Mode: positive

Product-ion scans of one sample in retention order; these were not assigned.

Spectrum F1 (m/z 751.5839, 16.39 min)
++++, over 50%: 87.0441; 284.7086; 115.0715; 96.9210; 175.1392 | +++, 20 to 50%: 157.1234; 276.2101; 147.1086; 233.1805; 234.1674; 357.1418; 111.0786; 285.2330; 313.7326

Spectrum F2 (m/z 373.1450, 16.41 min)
++++, over 50%: 253.2170 | +++, 20 to 50%: 357.1437; 213.0573; 99.0881; 241.2002; 181.0654; 205.0704; 95.0866; 176.1880; 145.0900; 184.1352; 266.9951; 328.2292; 123.1278

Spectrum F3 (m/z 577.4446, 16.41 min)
++++, over 50%: 284.7099; 357.1485; 203.1315; 115.0740; 470.3376; 233.1831 | +++, 20 to 50%: 291.2090; 435.2891; 157.1256; 410.1161; 233.1875; 261.1668; 319.2126; 575.4271

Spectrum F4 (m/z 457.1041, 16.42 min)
++++, over 50%: 315.1793; 373.1199; 357.1368; 373.1246; 441.3337 | +++, 20 to 50%: 341.0642; 441.1425; 441.3189; 438.1473; 298.1266; 155.0673; 175.0479; 357.1765; 225.9161

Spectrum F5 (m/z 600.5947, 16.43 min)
++++, over 50%: 582.5514; 282.2791 | +++, 20 to 50%: 283.2812; 264.2783; 583.5534; 584.5483; 301.2961; 264.2643; 415.2516; 431.2438; 107.0722; 300.2906; 373.1227 | ++, 5 to 20%: 564.5381

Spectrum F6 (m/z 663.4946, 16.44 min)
++++, over 50%: 253.2137; 495.2600; 551.3387; 117.0931; 355.1495; 253.2303; 439.2118 | +++, 20 to 50%: 383.1396; 311.3054; 136.0608; 552.3385; 355.1698; 607.3957; 245.9762

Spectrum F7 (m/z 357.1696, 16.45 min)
++++, over 50%: 355.1555 | ++, 5 to 20%: 355.1818; 327.0432; 341.0713; 258.1910; 342.3559; 87.0467; 161.1671; 355.2985; 295.2919; 299.1768; 110.1046; 242.0402; 283.2715

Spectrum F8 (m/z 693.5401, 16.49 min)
++++, over 50%: 87.0439; 261.1692 | +++, 20 to 50%: 377.2629; 117.0897; 284.7110; 342.7641; 291.2104; 355.1588; 203.1272; 395.2592; 371.1213; 357.1665; 691.3212; 586.4369

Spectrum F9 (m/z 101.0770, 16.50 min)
++++, over 50%: 97.0070; 83.0266; 98.9861 | +++, 20 to 50%: 74.9452

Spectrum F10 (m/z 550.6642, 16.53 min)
++++, over 50%: 298.3470 | +++, 20 to 50%: 299.3516; 306.1366; 419.1073; 193.0175; 323.1466 | ++, 5 to 20%: 156.0492; 399.1018; 508.5407; 105.0715; 513.4376; 211.2433; 344.1200; 111.1157

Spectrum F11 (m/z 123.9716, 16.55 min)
++++, over 50%: 122.0968; 95.0616; 107.0746 | +++, 20 to 50%: 122.1344; 82.9499; 121.0877; 82.0545; 80.0575; 107.0516 | ++, 5 to 20%: 99.0104

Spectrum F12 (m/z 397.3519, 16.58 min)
++++, over 50%: 357.1514 | +++, 20 to 50%: 195.1232; 207.9813; 358.1601; 177.1086; 226.1738; 191.0552 | ++, 5 to 20%: 380.1154; 358.1464; 364.1776; 94.0401; 83.9301; 150.9226; 101.0590

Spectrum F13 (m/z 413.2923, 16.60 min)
++++, over 50%: 301.1434 | ++, 5 to 20%: 357.1553; 411.3292; 357.1390; 189.0159; 396.1243; 395.3343; 302.1453; 191.1151; 302.1844; 341.2478; 342.1690; 271.1587; 319.1613

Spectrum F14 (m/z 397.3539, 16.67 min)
++++, over 50%: 357.1501 | +++, 20 to 50%: 358.1507; 191.0543; 195.1231; 395.3019; 196.1253 | ++, 5 to 20%: 297.9575; 209.1283; 93.0334; 111.1173; 298.2456; 101.0636; 345.0151; 349.0446

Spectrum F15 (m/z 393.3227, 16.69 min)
++++, over 50%: 149.0241 | ++, 5 to 20%: 167.0356; 150.0279; 183.2133; 281.1756 | +, up to 5%: 117.0896; 241.2531; 85.1017; 375.3514; 113.1348; 127.1494; 184.2169; 141.1645; 121.0312

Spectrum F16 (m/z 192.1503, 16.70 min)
++++, over 50%: 135.0470; 105.0694; 133.0670 | ++, 5 to 20%: 103.0562; 91.0537; 107.0550; 108.9000; 135.0740; 89.0433; 106.0703; 77.0376; 174.0953; 149.9313; 173.1392

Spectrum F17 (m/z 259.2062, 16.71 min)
++++, over 50%: 257.3084 | +++, 20 to 50%: 256.2970; 115.0436; 131.0831; 117.0720; 92.0556; 148.1205; 197.1320; 185.0900; 198.2297; 257.2646 | ++, 5 to 20%: 237.8904; 257.1443; 257.2056

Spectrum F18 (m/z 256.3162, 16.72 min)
++++, over 50%: 144.1770; 144.1869 | +++, 20 to 50%: 183.0950; 221.0190; 109.0982; 132.0840; 157.9938; 197.0955; 121.0995; 157.0908; 228.0887; 237.1025; 84.9415; 184.1062

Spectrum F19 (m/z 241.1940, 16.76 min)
++++, over 50%: 89.0577; 212.1075; 195.0399; 222.0192; 226.1163; 86.0598; 134.1043; 195.1104; 139.1085; 151.9814; 180.0802; 132.9881; 211.1388; 227.0795

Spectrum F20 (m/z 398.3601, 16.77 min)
++++, over 50%: 357.1500 | +++, 20 to 50%: 357.1716 | ++, 5 to 20%: 131.0848; 381.0968; 338.1205; 216.0833; 396.7676; 358.1564; 379.0793; 359.1907; 130.0877; 358.2421; 207.1297; 229.1234

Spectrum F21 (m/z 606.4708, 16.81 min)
++++, over 50%: 355.0693; 239.0983; 299.0671; 87.0460; 175.1353 | +++, 20 to 50%: 395.2679; 470.3346; 442.1301; 439.0878; 342.7470; 117.0919; 203.1277; 407.3037; 256.1784

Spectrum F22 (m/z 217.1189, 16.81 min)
++++, over 50%: 144.0849; 138.0939; 89.0389; 123.0819; 133.0852; 155.0845; 156.1750; 157.0255; 172.1034; 101.9427 | +++, 20 to 50%: 160.1175; 143.0871; 166.9888; 194.0641

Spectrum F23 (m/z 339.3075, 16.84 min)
++++, over 50%: 96.9195; 173.0949; 233.1239; 145.0974; 152.0777; 257.2670; 232.0850; 172.0934; 279.1412; 295.1894; 305.1428; 115.0551; 91.0551; 191.0900

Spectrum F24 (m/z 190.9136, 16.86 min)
++++, over 50%: 133.0661; 105.0700 | ++, 5 to 20%: 89.0381; 135.0415; 135.0489; 103.0547; 79.0581 | +, up to 5%: 108.9041; 90.0508; 118.0427; 89.0499; 133.1018; 106.9062; 106.0861

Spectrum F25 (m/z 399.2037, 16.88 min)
++++, over 50%: 397.3299 | +++, 20 to 50%: 357.1494 | ++, 5 to 20%: 358.1558; 356.1524; 275.1935 | +, up to 5%: 375.1611; 203.0870; 218.1110; 243.0344; 359.1609; 353.3478; 358.1306; 206.8852; 294.0359

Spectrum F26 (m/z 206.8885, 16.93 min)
++++, over 50%: 149.0604 | +++, 20 to 50%: 147.0824; 107.0529 | ++, 5 to 20%: 103.0509; 149.0927; 121.0895; 104.0744; 188.0906; 147.1031; 190.0946; 91.0537; 117.0671; 146.0985; 175.1310

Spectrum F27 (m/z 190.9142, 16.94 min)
++++, over 50%: 133.0654; 105.0702 | ++, 5 to 20%: 103.0543; 79.0554; 89.0398; 134.0698; 122.0384; 90.0427; 106.0738 | +, up to 5%: 133.0908; 107.0501; 121.9664; 135.0486; 174.0960

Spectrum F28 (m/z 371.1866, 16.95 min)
++++, over 50%: 140.0722; 85.0996; 107.0700; 99.0409; 369.3061 | +++, 20 to 50%: 106.9519; 216.9167; 161.0564; 157.1061; 227.1349; 369.2222; 369.3987; 91.0508; 218.9257

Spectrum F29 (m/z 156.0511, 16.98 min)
++++, over 50%: 148.9612; 116.9735; 119.9517 | +++, 20 to 50%: 115.9657; 120.9562; 147.9546; 148.9881; 110.9609; 131.9486; 145.9247; 153.9675; 85.9448; 133.9767; 133.9856

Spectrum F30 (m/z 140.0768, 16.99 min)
++++, over 50%: 116.9708 | +++, 20 to 50%: 117.9605; 133.9758; 97.0120; 117.9473; 116.9875; 119.9519; 106.0131; 135.9579; 102.9633; 115.9633 | ++, 5 to 20%: 118.9658; 132.9587; 84.9465

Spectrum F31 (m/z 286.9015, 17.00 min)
++++, over 50%: 283.8927; 254.8898; 225.8923; 219.8808; 226.8947; 262.9065 | +++, 20 to 50%: 248.9012; 266.9186; 216.9088; 238.9003; 238.8764; 220.8848; 217.9035; 276.8816

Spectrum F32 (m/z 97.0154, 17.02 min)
++++, over 50%: 87.0038 | +++, 20 to 50%: 84.9500; 89.9396 | ++, 5 to 20%: 90.9485; 72.9378

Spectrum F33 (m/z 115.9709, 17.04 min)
++++, over 50%: 108.9590 | +++, 20 to 50%: 105.0464; 106.9447; 102.0200; 84.9401; 83.9288; 107.9468; 108.9464; 112.9808; 113.9707; 103.9573; 85.9420; 96.8909; 72.9365

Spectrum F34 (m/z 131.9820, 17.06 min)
++++, over 50%: 121.9687 | +++, 20 to 50%: 125.9611; 90.9485; 72.9396; 123.9633; 104.0166; 131.9837 | ++, 5 to 20%: 116.9694; 118.9412; 90.9047; 92.8991; 99.9540; 97.0115; 108.9576

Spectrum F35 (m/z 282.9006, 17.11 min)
++++, over 50%: 249.9148; 254.8917; 207.8904; 207.8957; 226.9046; 231.9015 | +++, 20 to 50%: 236.8801; 259.8956; 254.9118; 259.9118; 207.8853; 247.8953; 209.8916; 225.8822

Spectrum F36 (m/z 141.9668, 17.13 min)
++++, over 50%: 84.9599; 136.9547; 118.9438; 119.9496 | +++, 20 to 50%: 115.9320; 113.9625; 129.9481; 100.9713; 133.9768; 117.9549; 128.9483; 131.9749; 132.9793; 84.9345

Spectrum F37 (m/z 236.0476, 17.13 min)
++++, over 50%: 176.9858 | +++, 20 to 50%: 125.0062; 200.0031 | ++, 5 to 20%: 165.9912; 148.9924; 158.9613; 136.9554; 147.0788; 131.9730; 132.9890; 213.9807; 214.0359; 91.0551; 184.9692

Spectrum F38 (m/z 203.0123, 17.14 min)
++++, over 50%: 132.9645; 159.9679; 148.9760; 177.9830; 131.9749; 113.9660 | +++, 20 to 50%: 149.9878; 114.9829; 176.9847; 90.9453; 150.9872; 133.9876; 84.9585; 141.9652

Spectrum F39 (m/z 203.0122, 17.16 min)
++++, over 50%: 159.9701; 131.9719; 136.9503; 176.9861; 113.9651; 177.9786 | +++, 20 to 50%: 134.9750; 148.9905; 84.9603; 154.9616; 125.9620; 155.9841; 132.9969; 115.9805

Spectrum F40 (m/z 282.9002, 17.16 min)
++++, over 50%: 231.9008; 249.9101; 226.8933; 259.9021 | +++, 20 to 50%: 236.8839; 254.8882; 224.8822; 250.9307; 153.9599; 166.9984; 208.8772; 250.9154 | ++, 5 to 20%: 216.9090; 255.2723

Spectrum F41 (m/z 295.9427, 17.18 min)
++++, over 50%: 254.8900; 253.8821; 249.9085; 256.8953; 216.8637 | +++, 20 to 50%: 252.9272; 281.9303; 251.8845; 175.9646; 153.0742; 251.9088; 278.8753; 261.8642; 264.9175

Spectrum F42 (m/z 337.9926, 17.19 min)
++++, over 50%: 226.8928; 274.8542; 221.9166; 272.8456; 254.8878; 272.8559 | +++, 20 to 50%: 198.8943; 288.2192; 225.9115; 231.8947; 213.8923; 197.8958; 177.8676; 248.8779

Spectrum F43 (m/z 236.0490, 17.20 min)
++++, over 50%: 176.9866 | +++, 20 to 50%: 177.0049; 158.9738 | ++, 5 to 20%: 106.9909; 148.9867; 177.0151; 90.9475; 180.9759; 194.9876; 125.0014; 153.9574; 153.9781; 125.9613; 218.1133

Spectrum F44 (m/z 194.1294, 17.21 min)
++++, over 50%: 135.0448 | +++, 20 to 50%: 107.0492; 105.0732; 133.0643 | ++, 5 to 20%: 136.0468; 117.9348; 137.0400; 101.9427; 187.9710; 159.1215; 153.0325; 173.1251; 118.9462; 120.9598

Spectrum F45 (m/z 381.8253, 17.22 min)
++++, over 50%: 226.8916; 336.8024; 254.8848 | +++, 20 to 50%: 302.8221; 354.8185; 215.9041; 355.8240; 334.8711; 269.8751; 254.9373; 218.8714; 255.8609; 255.8792; 330.8121

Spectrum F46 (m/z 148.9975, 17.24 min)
++++, over 50%: 90.9034; 123.9663 | +++, 20 to 50%: 105.0700; 124.9264; 130.9692; 137.9842; 84.0494 | ++, 5 to 20%: 116.9777; 117.9615; 131.9837; 103.0540; 78.9982; 116.9677; 146.9602

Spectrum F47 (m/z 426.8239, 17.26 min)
++++, over 50%: 354.8144; 226.8935; 336.8016 | +++, 20 to 50%: 282.8809; 314.8201; 302.8185; 299.8199; 383.8070; 215.9035; 305.8355; 384.8197 | ++, 5 to 20%: 327.8368; 426.8280; 338.8138

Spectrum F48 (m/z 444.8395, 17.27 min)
++++, over 50%: 381.7974; 301.8184; 226.8918; 314.8175; 338.8415 | +++, 20 to 50%: 252.9007; 336.8214; 354.8038; 330.8109; 426.7972; 315.8622; 182.8848; 312.8712; 280.0013

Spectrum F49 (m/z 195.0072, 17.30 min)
++++, over 50%: 135.0452; 107.0500 | ++, 5 to 20%: 190.9650; 135.0594; 136.0454; 107.9620; 149.9633; 135.9481; 77.0389; 86.0982; 119.9434; 137.9680; 92.9021; 79.0512

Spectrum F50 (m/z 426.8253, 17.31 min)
++++, over 50%: 336.8060; 354.8150; 330.8133 | +++, 20 to 50%: 301.8120; 226.8897; 356.8107; 287.8290; 254.8902; 215.9053; 385.8044; 381.7996 | ++, 5 to 20%: 401.8101; 208.8862; 326.8166

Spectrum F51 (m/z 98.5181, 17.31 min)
++++, over 50%: 96.0205; 87.0011 | +++, 20 to 50%: 91.0844; 97.0130; 72.9392; 90.9486

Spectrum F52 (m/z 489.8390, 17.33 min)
++++, over 50%: 226.8940; 336.8092; 336.8161; 354.8148; 287.8292; 326.8177; 289.8354; 448.8102; 381.7863 | +++, 20 to 50%: 342.9285; 352.8187; 301.8094; 304.8974; 254.8967

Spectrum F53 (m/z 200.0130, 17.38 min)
++++, over 50%: 159.9696; 113.9641 | +++, 20 to 50%: 131.9740; 148.9768; 132.9930; 136.9545 | ++, 5 to 20%: 88.9325; 130.9669; 90.9458; 141.9596; 118.9439; 125.9575; 176.9825; 130.9937

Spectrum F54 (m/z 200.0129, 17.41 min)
++++, over 50%: 159.9687 | +++, 20 to 50%: 131.9769; 113.9658; 177.9795; 148.9785 | ++, 5 to 20%: 176.9888; 112.9590; 72.9386; 141.9607; 130.9815; 136.9502; 149.9847; 177.9914; 100.9656

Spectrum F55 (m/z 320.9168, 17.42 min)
++++, over 50%: 226.8952; 254.8893 | +++, 20 to 50%: 215.9034; 208.8816; 280.8717; 197.8922; 198.8992; 213.8920 | ++, 5 to 20%: 256.8878; 199.8992; 233.9124; 226.9297; 253.8857; 215.9361

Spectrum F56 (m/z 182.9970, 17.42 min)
++++, over 50%: 131.9758; 113.9640; 148.9641 | +++, 20 to 50%: 117.9782; 149.9894; 148.9779; 159.9710; 140.9549; 132.9475; 132.9793; 177.9583 | ++, 5 to 20%: 170.9807; 84.9599; 167.9774

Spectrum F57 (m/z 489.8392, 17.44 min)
++++, over 50%: 226.8978; 301.8110; 448.8086 | +++, 20 to 50%: 226.8836; 354.8083; 471.8053; 282.8846; 314.8198; 381.8109; 254.8885; 324.8352; 298.8408; 285.8385; 313.8142

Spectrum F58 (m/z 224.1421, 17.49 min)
++++, over 50%: 165.0554; 93.0698 | +++, 20 to 50%: 91.0553; 121.0635; 119.0492 | ++, 5 to 20%: 149.0236; 166.0663; 171.9675; 159.9733; 103.0820; 177.9889; 104.0650; 153.9581; 91.0683

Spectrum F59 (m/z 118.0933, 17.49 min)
++++, over 50%: 113.9636; 95.0136 | +++, 20 to 50%: 111.9678; 111.9872; 109.9891; 113.9805; 106.0199; 99.9480; 72.9365 | ++, 5 to 20%: 79.1125

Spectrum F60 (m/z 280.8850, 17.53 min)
++++, over 50%: 279.0929; 149.0241; 179.0001; 153.9568 | +++, 20 to 50%: 136.9543; 135.9452; 226.8972; 154.9642; 196.0058; 197.0124; 118.9444; 148.9912; 219.0562; 176.9864
